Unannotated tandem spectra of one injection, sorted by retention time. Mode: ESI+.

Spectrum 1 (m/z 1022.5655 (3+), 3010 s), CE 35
803.7717; 10.3 / 923.2765; 10.1 / 946.1366; 24.8 / 958.2515; 59.4 / 983.8021; 52.5 / 986.7615; 31.8 / 1084.8044; 33.3 / 1094.7610; 12.5
1151.8165; 22.7 / 1162.7466; 19.8 / 1163.3989; 16.8 / 1313.2444; 33.7 / 1313.9915; 39.9 / 1418.6984; 26.7 / 1910.6017; 8.9 / 1947.5428; 40.6
1949.7902; 15.9 / 1952.4392; 12.2 / 1959.0087; 15.5 / 1959.8811; 16.5 / 1963.7826; 10.7 / 1970.4352; 100.0 / 1974.6097; 17.2 / 1979.8815; 13.7
1981.8666; 19.3 / 1990.6761; 77.7 / 1992.1965; 30.0 / 1999.0975; 27.8

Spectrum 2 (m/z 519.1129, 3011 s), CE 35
271.1110; 100.0 / 272.1990; 31.5 / 433.0556; 2.2

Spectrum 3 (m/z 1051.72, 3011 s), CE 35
441.0065; 6.8 / 450.5322; 9.6 / 537.7341; 13.6 / 560.0685; 5.2 / 585.6437; 15.1 / 636.2554; 20.2 / 721.2623; 12.8 / 775.3925; 16.4
803.5023; 8.5 / 804.2832; 5.2 / 821.5179; 15.1 / 960.2291; 13.4 / 971.3096; 16.7 / 987.3125; 9.1 / 999.5728; 13.5 / 1002.9944; 31.5
1013.7097; 34.1 / 1015.6019; 4.8 / 1033.1383; 100.0

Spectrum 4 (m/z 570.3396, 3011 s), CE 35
184.0757; 2.4 / 394.2549; 3.4 / 412.3458; 71.9 / 452.4664; 3.6 / 516.4838; 17.5 / 534.3890; 41.4 / 552.4898; 100.0

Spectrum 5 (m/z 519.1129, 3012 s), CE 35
271.0992; 100.0 / 272.1469; 52.2 / 433.0380; 2.2

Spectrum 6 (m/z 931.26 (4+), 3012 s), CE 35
901.7062; 7.8 / 1045.6401; 6.6 / 1177.6611; 7.3 / 1214.1335; 6.3 / 1890.5309; 8.2 / 1895.2823; 8.3 / 1910.1385; 8.7 / 1917.1033; 11.2
1918.2931; 30.9 / 1925.2361; 7.0 / 1944.8788; 6.4 / 1955.4050; 8.3 / 1963.5970; 9.4 / 1967.8978; 55.6 / 1969.3229; 16.7 / 1970.3977; 7.9
1973.1160; 13.4 / 1975.8108; 18.0 / 1976.8969; 25.0 / 1979.2772; 42.7 / 1982.2170; 11.0 / 1984.6664; 12.7 / 1985.6501; 27.5 / 1987.9703; 14.8
1991.4301; 6.4 / 1994.0883; 100.0 / 1996.7906; 9.1 / 1998.1057; 13.2

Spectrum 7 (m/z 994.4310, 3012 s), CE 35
562.3552; 5.0 / 563.2495; 3.1 / 579.2793; 2.0 / 588.3186; 7.7 / 589.4750; 5.1 / 606.2111; 12.7 / 607.3655; 8.2 / 623.1013; 4.1
731.7061; 4.4 / 743.9122; 2.5 / 768.5182; 3.1 / 786.4830; 4.9 / 787.4718; 4.4 / 791.4592; 2.4 / 813.1053; 2.7 / 816.6244; 2.2
895.4631; 2.5 / 930.9104; 4.0 / 949.2737; 5.8 / 959.3802; 8.9 / 967.4658; 5.2 / 969.2273; 3.7 / 975.1284; 2.2 / 976.3799; 82.3
977.4385; 100.0

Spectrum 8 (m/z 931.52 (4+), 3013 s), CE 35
801.1836; 7.3 / 876.7927; 10.6 / 901.8779; 100.0 / 1002.4717; 6.8 / 1033.6987; 12.1 / 1067.2953; 8.7 / 1094.4753; 19.9 / 1131.1458; 11.7
1145.4154; 8.3 / 1164.3920; 51.5 / 1229.4194; 21.9 / 1285.6696; 20.9 / 1314.1224; 7.4 / 1739.5392; 18.7 / 1872.0922; 10.2 / 1873.0730; 8.3
1885.7628; 14.1 / 1922.5315; 7.4 / 1947.9694; 15.5 / 1950.6168; 9.4 / 1954.5906; 7.3 / 1966.2328; 44.8 / 1975.8312; 6.8 / 1979.2620; 17.9
1981.4586; 39.6 / 1989.5184; 13.5 / 1994.8616; 19.1 / 1999.7128; 7.0

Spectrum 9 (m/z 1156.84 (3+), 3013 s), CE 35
1076.5465; 10.5 / 1230.8195; 10.8 / 1383.7948; 10.5 / 1853.0590; 8.5 / 1886.6339; 12.9 / 1898.4353; 43.0 / 1921.6458; 7.7 / 1925.7186; 37.2
1931.0785; 13.7 / 1934.2244; 9.9 / 1936.2064; 100.0 / 1937.8668; 64.1 / 1941.2639; 85.4 / 1942.2394; 11.5 / 1945.7543; 33.4 / 1946.6195; 76.8
1956.4866; 11.5 / 1961.0372; 10.4 / 1965.3243; 6.8 / 1967.4446; 30.3 / 1971.7878; 23.5 / 1974.7537; 62.0 / 1976.4357; 6.7 / 1981.0242; 8.3
1982.2538; 43.6 / 1983.6185; 18.3 / 1987.5687; 8.5 / 1992.6071; 53.1

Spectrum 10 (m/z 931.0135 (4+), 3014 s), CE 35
800.7990; 11.0 / 857.5916; 9.4 / 876.5060; 20.4 / 901.9188; 100.0 / 903.7838; 13.3 / 906.2274; 10.3 / 1066.7968; 14.9 / 1094.3572; 25.0
1131.2026; 18.5 / 1164.5466; 29.2 / 1229.0336; 11.9 / 1314.4349; 27.3 / 1843.1024; 23.5 / 1892.9100; 13.0 / 1917.2616; 29.0 / 1919.2086; 11.1
1921.8700; 35.3 / 1932.6251; 12.9 / 1940.0621; 17.6 / 1950.5519; 40.9 / 1973.7499; 17.1 / 1976.2460; 62.1 / 1978.3879; 18.5 / 1981.6980; 10.4
1983.6454; 11.8 / 1985.2958; 24.1 / 1987.8553; 61.7 / 1988.5310; 20.2

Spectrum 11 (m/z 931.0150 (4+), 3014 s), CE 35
670.8174; 3.6 / 902.0093; 9.7 / 906.5120; 4.0 / 1061.5586; 3.7 / 1094.2452; 5.9 / 1164.2678; 7.4 / 1861.0543; 5.1 / 1920.0914; 100.0
1926.4965; 81.2 / 1928.9965; 73.1 / 1931.0656; 19.3 / 1934.8235; 6.5 / 1940.4352; 4.4 / 1942.1277; 11.9 / 1952.6061; 7.5 / 1955.7230; 5.8
1956.3263; 7.2 / 1964.8990; 39.8 / 1973.1381; 6.3 / 1976.9763; 53.9 / 1979.6891; 8.6 / 1981.7577; 8.8 / 1984.2258; 9.0 / 1986.9430; 11.2
1988.4900; 43.5 / 1993.4969; 8.3 / 1996.1936; 21.6 / 1998.9807; 4.2

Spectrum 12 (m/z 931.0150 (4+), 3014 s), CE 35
820.0279; 5.9 / 857.6953; 7.5 / 876.5825; 13.3 / 901.4877; 7.8 / 902.0944; 100.0 / 994.0844; 14.7 / 1094.5651; 13.9 / 1131.0522; 6.0
1131.8969; 7.7 / 1151.8403; 8.3 / 1164.5770; 37.1 / 1202.3063; 6.2 / 1229.3258; 12.2 / 1285.8232; 7.7 / 1314.2714; 9.5 / 1775.4929; 30.5
1845.2072; 18.4 / 1903.2444; 8.8 / 1933.2321; 9.0 / 1945.8440; 12.4 / 1957.5022; 48.9 / 1964.7128; 5.9 / 1969.4515; 17.0 / 1972.2556; 8.0
1989.9871; 6.7 / 1993.5963; 7.4 / 1995.1825; 6.9 / 1997.5892; 14.9

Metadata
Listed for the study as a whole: food metagenome, blank sample
Instrument: LTQ-FT (Thermo Fisher Scientific)
Sample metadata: organism: food metagenome; food: Pork hum
Title: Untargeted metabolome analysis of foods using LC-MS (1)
